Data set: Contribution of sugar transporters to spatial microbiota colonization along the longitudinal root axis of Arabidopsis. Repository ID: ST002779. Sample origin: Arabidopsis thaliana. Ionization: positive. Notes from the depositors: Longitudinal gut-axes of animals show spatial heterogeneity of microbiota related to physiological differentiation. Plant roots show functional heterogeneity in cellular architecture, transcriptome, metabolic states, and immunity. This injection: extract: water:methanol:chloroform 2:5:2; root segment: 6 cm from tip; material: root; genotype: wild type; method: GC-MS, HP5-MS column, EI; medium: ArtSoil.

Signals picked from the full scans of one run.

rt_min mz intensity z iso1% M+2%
15.51 117.041 1.2e6 1 10 4
15.51 313.269 8.1e5 1 24 6
15.51 73.050 5.9e5 1 8 -
15.51 75.029 5.9e5 - - -
15.51 129.042 4.8e5 1 11 -
15.51 131.055 1.1e5 - - -
15.51 145.073 1.1e5 1 14 -
15.51 328.292 7.6e4 1 27 6
15.51 331.279 7.5e4 1 24 6
15.51 132.064 7.4e4 - - -
15.51 201.138 6.2e4 1 17 -
15.51 185.106 4.8e4 1 15 -
15.51 143.057 4.6e4 1 14 -
15.51 69.072 4.4e4 1 11 -
15.51 76.029 4.1e4 - - -
15.51 285.235 4.0e4 1 25 -
15.51 81.072 3.8e4 1 11 -
15.51 95.089 3.8e4 1 12 -
15.51 67.057 3.4e4 - - -
15.51 61.013 3.3e4 - - -
15.51 133.070 3.2e4 - - -
15.51 98.076 3.1e4 - - -
15.51 116.033 2.9e4 - - -
15.51 269.203 2.8e4 1 23 -
15.51 243.184 2.7e4 - - -
15.51 171.090 2.7e4 - - -
15.51 83.088 2.6e4 - - -
15.51 229.169 2.4e4 1 24 -
15.51 72.041 2.3e4 - - -
15.51 187.121 2.3e4 - - -
15.51 269.272 2.3e4 1 23 -
15.51 257.202 2.1e4 1 26 9
15.52 361.182 4.3e4 1 31 17
15.52 217.114 3.1e4 1 26 12
15.87 159.074 1.2e5 1 12 2
15.87 227.074 3.0e4 1 21 -
15.87 258.129 3.2e5 1 22 6
15.87 243.105 9.9e4 1 20 6
15.87 129.063 3.6e4 - - -
15.92 218.117 4.4e4 - - -
15.98 319.170 2.7e4 1 31 -
15.98 205.114 2.9e4 - - -
15.98 73.049 2.7e5 1 8 -
15.98 217.116 1.8e5 - - -
15.98 204.107 5.5e4 - - -
15.98 169.074 4.1e4 1 15 6
15.98 271.128 3.1e4 1 25 -
15.98 243.131 2.8e4 1 24 -
15.98 129.075 2.3e4 - - -
15.99 361.182 1.6e5 1 32 -
16.12 305.154 2.9e5 1 30 15
16.12 217.116 2.5e5 1 20 8
16.12 73.049 2.4e5 1 8 -
16.12 147.071 1.9e5 1 15 -
16.12 318.162 1.7e5 - - -
16.12 191.099 1.3e5 1 18 8
16.12 319.165 7.2e4 - - -
16.12 265.120 5.9e4 1 23 12
16.12 432.216 4.5e4 - - -
16.12 204.107 4.2e4 - - -
16.12 433.221 3.7e4 1 45 18
16.12 320.163 2.9e4 - - -
16.12 149.060 2.7e4 - - -
16.12 133.052 2.4e4 1 16 9
16.12 129.076 2.4e4 - - -
16.12 367.173 2.1e4 1 38 21
16.12 221.092 3.4e4 1 23 12
16.14 355.083 3.4e4 1 34 20
16.29 73.049 7.6e4 1 8 -
16.29 361.182 5.0e4 1 32 14
16.29 217.113 2.1e4 1 24 11
16.31 319.169 2.3e4 1 30 14
16.56 221.093 2.5e4 1 23 11
16.74 81.072 4.3e4 - - -
16.74 67.056 4.2e4 - - -
16.74 79.051 4.2e4 - - -
16.74 337.267 3.8e4 1 27 -
16.74 95.088 2.7e4 - - -
16.77 117.041 4.2e4 1 9 5
16.77 129.041 3.4e4 1 13 -
16.77 339.284 2.8e4 1 27 8
16.84 73.049 7.9e4 1 9 -
16.84 333.151 6.8e4 1 29 15
16.92 79.045 2.6e4 - - -
16.93 117.041 6.2e5 1 9 4
16.93 341.301 3.9e5 1 27 7
16.93 75.029 2.9e5 - - -
16.93 73.049 2.7e5 1 9 -
16.93 129.042 2.5e5 1 11 -
16.93 145.073 6.2e4 1 14 -
16.93 356.325 5.9e4 1 27 7
16.93 131.060 4.6e4 - - -
16.93 359.312 4.5e4 1 25 7
16.93 132.065 3.7e4 - - -
16.93 201.138 3.5e4 1 21 8
16.93 185.106 2.7e4 1 15 -
16.93 313.269 2.6e4 1 26 -
16.93 69.072 2.6e4 - - -
16.93 143.058 2.4e4 - - -
16.93 76.029 2.2e4 - - -
16.93 257.203 2.1e4 1 23 -
16.97 211.009 2.0e4 1 15 9
16.97 299.083 3.4e4 1 24 15
16.97 342.162 2.7e4 - - -
17.07 73.049 1.1e5 1 9 -
17.07 333.150 7.6e4 1 31 15
17.16 253.110 2.6e4 1 26 7
17.17 429.105 3.6e4 1 42 29
17.17 355.084 3.2e4 1 33 22
17.26 218.111 2.1e4 1 20 11
17.58 221.093 2.3e4 - - -
17.79 387.157 4.8e4 1 32 19
17.80 73.049 6.4e4 1 10 -
17.80 299.083 3.5e4 1 25 13
18.12 281.062 3.9e4 1 27 19
18.12 429.105 3.8e4 1 44 30
18.12 355.083 3.3e4 1 35 22
18.12 221.093 2.5e4 1 24 14
18.12 503.127 2.1e4 1 49 37
18.12 73.049 7.3e4 1 9 -
18.43 318.161 2.8e4 1 28 15
18.43 315.114 2.3e4 1 27 13
18.52 221.092 2.0e4 1 23 12
18.84 204.107 3.5e4 1 20 10
18.84 361.182 2.6e4 1 35 17
18.92 383.386 4.4e4 1 32 10
18.99 217.115 4.0e4 1 25 10
18.99 361.182 3.2e4 1 33 14
18.99 73.049 8.4e4 1 9 -
19.01 221.093 3.9e4 1 25 14
19.01 355.084 7.6e4 1 33 22
19.01 281.062 5.1e4 1 29 18
19.01 429.106 4.0e4 1 42 29
19.01 503.127 2.2e4 1 53 37
19.47 117.041 2.7e4 1 11 6
19.84 361.185 8.2e6 - - -
19.84 362.185 3.8e6 - - -
19.84 73.050 3.8e6 1 9 -
19.84 217.116 2.7e6 1 23 10
19.84 437.221 2.6e6 1 41 22
19.84 363.182 1.9e6 1 24 7
19.84 169.075 1.7e6 1 15 5
19.84 147.072 1.3e6 1 16 -
19.84 271.129 1.3e6 1 25 11
19.84 243.132 8.7e5 1 23 -
19.84 451.235 6.1e5 1 43 21
19.84 319.170 5.8e5 1 31 15
19.84 129.076 5.0e5 - - -
19.84 191.099 4.6e5 1 17 8
19.84 103.061 3.5e5 1 9 4
19.84 331.170 3.4e5 1 31 19
19.84 129.041 3.3e5 - - -
19.84 257.112 2.6e5 1 22 -
19.84 230.123 2.6e5 - - -
19.84 149.058 2.4e5 - - -
19.84 75.037 2.2e5 - - -
19.84 189.083 2.2e5 1 19 -
19.84 204.107 2.1e5 - - -
19.84 450.228 1.8e5 - - -
19.84 245.121 1.7e5 - - -
19.84 157.074 1.7e5 1 13 10
19.84 229.116 1.6e5 - - -
19.84 347.164 1.6e5 1 31 17
19.84 117.041 1.4e5 1 10 8
19.84 205.112 1.4e5 - - -
19.84 133.018 1.2e5 1 14 -
19.84 143.058 1.2e5 1 12 -
19.84 155.081 1.1e5 - - -
19.84 215.100 1.1e5 1 23 -
19.84 345.151 1.1e5 1 33 -
19.84 305.153 1.1e5 - - -
19.84 231.117 1.1e5 - - -
19.84 133.050 1.0e5 1 14 -
19.84 291.137 8.3e4 1 34 -
19.84 81.036 7.3e4 1 8 -
19.84 69.036 7.3e4 - - -
19.84 259.122 7.2e4 1 20 10
19.84 203.096 6.9e4 - - -
19.84 435.204 6.9e4 - - -
19.84 227.135 6.8e4 - - -
19.84 131.047 6.7e4 1 14 -
19.84 183.057 6.2e4 1 14 25
19.84 130.071 5.7e4 - - -
19.84 241.116 5.5e4 - - -
19.84 293.150 5.3e4 1 27 -
19.84 306.158 5.2e4 - - -
19.84 109.033 5.1e4 1 7 35
19.84 317.155 4.4e4 - - -
19.84 89.045 4.4e4 1 9 -
19.84 199.085 4.3e4 1 16 -
19.84 441.217 4.3e4 1 27 -
19.84 153.077 4.1e4 - - -
19.84 255.098 4.1e4 - - -
19.84 246.120 3.9e4 - - -
19.84 436.207 3.9e4 - - -
19.84 247.123 3.8e4 1 22 -
19.84 303.170 3.7e4 - - -
19.84 113.045 3.7e4 1 16 -
19.84 222.094 3.6e4 - - -
19.84 101.044 3.5e4 - - -
19.84 232.116 3.4e4 - - -
19.84 206.111 3.3e4 - - -
19.84 139.062 3.3e4 - - -
19.84 150.056 3.1e4 - - -
19.84 233.111 3.1e4 - - -
19.84 181.074 3.1e4 - - -
19.84 464.241 2.9e4 1 46 30
19.84 463.236 2.7e4 - - -
19.84 151.042 2.7e4 1 15 -
19.84 163.093 2.7e4 1 19 -
19.84 141.075 2.6e4 - - -
19.84 127.061 2.6e4 - - -
19.84 307.157 2.6e4 1 30 11
19.84 374.188 2.4e4 - - -
19.84 173.067 2.3e4 - - -
19.84 201.110 2.2e4 - - -
19.84 177.078 2.2e4 1 20 14
19.84 142.082 2.2e4 - - -
19.84 373.182 2.2e4 - - -
19.84 318.159 2.1e4 - - -
19.84 221.094 1.7e5 - - -
19.84 207.042 6.2e4 1 21 15
19.84 223.090 2.2e4 1 19 -
19.85 355.084 1.2e5 1 32 22
19.85 429.105 1.0e5 1 41 28
19.85 281.062 8.1e4 1 26 17
19.85 341.031 3.0e4 1 34 24
19.85 503.126 2.5e4 1 48 41
20.46 361.182 4.2e4 1 32 16
20.63 355.084 7.0e4 1 37 23
20.63 73.049 6.9e4 1 8 -
20.63 429.106 6.7e4 1 44 30
20.63 281.062 6.4e4 1 29 18
20.63 221.093 4.9e4 1 24 13
20.63 503.128 2.8e4 1 45 35
20.63 341.032 2.5e4 1 34 21
21.07 217.114 2.4e4 1 21 11
21.07 361.182 2.3e4 1 36 18
21.29 239.100 2.2e4 1 15 5
21.29 204.107 4.6e4 1 21 9
21.35 281.062 6.0e4 1 27 17
21.36 355.084 6.3e4 1 35 23
21.36 429.105 4.9e4 1 42 29
21.36 221.092 4.2e4 1 24 14
21.36 341.031 2.4e4 1 32 21
21.36 503.127 2.1e4 1 52 38
21.50 204.108 2.4e5 1 19 8
21.50 73.049 1.3e5 1 9 -
21.50 217.115 6.7e4 1 26 11
21.50 239.100 2.8e4 1 18 8
21.50 357.150 2.0e4 1 23 9
21.51 191.098 2.6e4 1 18 10
21.84 73.050 1.2e5 1 8 -
21.84 324.171 8.4e4 1 28 11
21.84 361.183 6.8e4 1 32 14
21.84 217.109 4.5e4 1 25 12
21.84 169.075 2.4e4 1 16 -
21.84 450.229 2.3e4 1 39 21
21.88 204.108 1.3e5 1 18 7
21.88 217.112 2.5e4 - - -
22.04 355.084 5.0e4 1 35 22
22.04 429.106 4.2e4 1 39 28
22.04 221.093 3.3e4 1 24 14
22.07 73.049 1.1e5 1 8 -
22.07 361.183 1.4e5 1 30 15
22.07 217.112 3.4e4 - - -
22.07 169.074 2.1e4 1 15 8
22.75 355.084 3.3e4 1 33 22
22.75 429.106 2.9e4 1 41 31
22.75 221.093 2.3e4 1 23 14
23.16 382.375 3.9e4 1 30 6
23.16 129.077 2.5e4 - - -
23.16 343.350 2.4e4 1 26 4
23.16 472.429 2.1e4 1 35 12
23.19 258.128 2.4e4 1 24 -
23.35 83.089 1.0e5 1 7 -
23.35 394.376 8.6e4 1 32 6
23.35 73.049 7.8e4 1 8 -
23.35 129.078 6.1e4 1 18 -
23.35 255.221 5.9e4 1 22 -
23.35 81.073 4.7e4 1 10 -
23.35 69.072 3.3e4 1 9 -
23.35 133.106 3.3e4 1 16 -
23.35 159.123 3.3e4 - - -
23.35 79.052 3.3e4 - - -
23.35 147.119 3.2e4 1 16 -
23.35 105.074 3.2e4 - - -
23.35 145.107 3.1e4 - - -
23.35 119.090 3.0e4 - - -
23.35 91.058 2.9e4 1 13 -
23.35 379.352 2.8e4 1 31 -
23.35 95.089 2.5e4 - - -
23.35 93.073 2.4e4 - - -
23.35 107.089 2.3e4 - - -
23.35 355.350 2.2e4 1 24 -
23.35 131.089 2.1e4 - - -
23.35 213.172 2.0e4 - - -
23.36 484.430 8.3e4 1 38 12
23.36 253.205 2.3e4 - - -
23.52 393.177 2.3e4 1 41 19
23.55 355.084 2.2e4 1 40 25
23.74 396.391 1.4e5 1 32 5
23.74 129.077 8.8e4 1 16 -
23.74 357.365 8.8e4 1 27 4
23.74 486.444 7.3e4 1 37 10
23.74 381.367 5.2e4 1 30 5
23.74 95.089 4.0e4 1 9 -
23.74 145.106 3.6e4 - - -
23.74 121.105 3.5e4 - - -
23.74 119.090 3.3e4 - - -
23.74 81.073 3.3e4 1 8 -
23.74 255.220 3.2e4 1 21 -
23.74 107.089 3.1e4 - - -
23.74 356.357 2.6e4 - - -
23.74 91.057 2.6e4 - - -
23.74 147.118 2.6e4 - - -
23.74 159.122 2.5e4 - - -
23.74 133.106 2.4e4 - - -
23.74 93.073 2.4e4 - - -
23.74 131.089 2.3e4 - - -
23.74 109.105 2.2e4 1 16 -
23.74 161.138 2.2e4 - - -
23.74 73.049 8.1e4 1 8 -
23.74 105.073 3.4e4 - - -
24.49 361.183 1.1e5 1 32 15
24.49 217.115 3.3e4 1 21 11
24.49 437.220 2.8e4 1 39 21
24.49 204.108 2.1e4 - - -
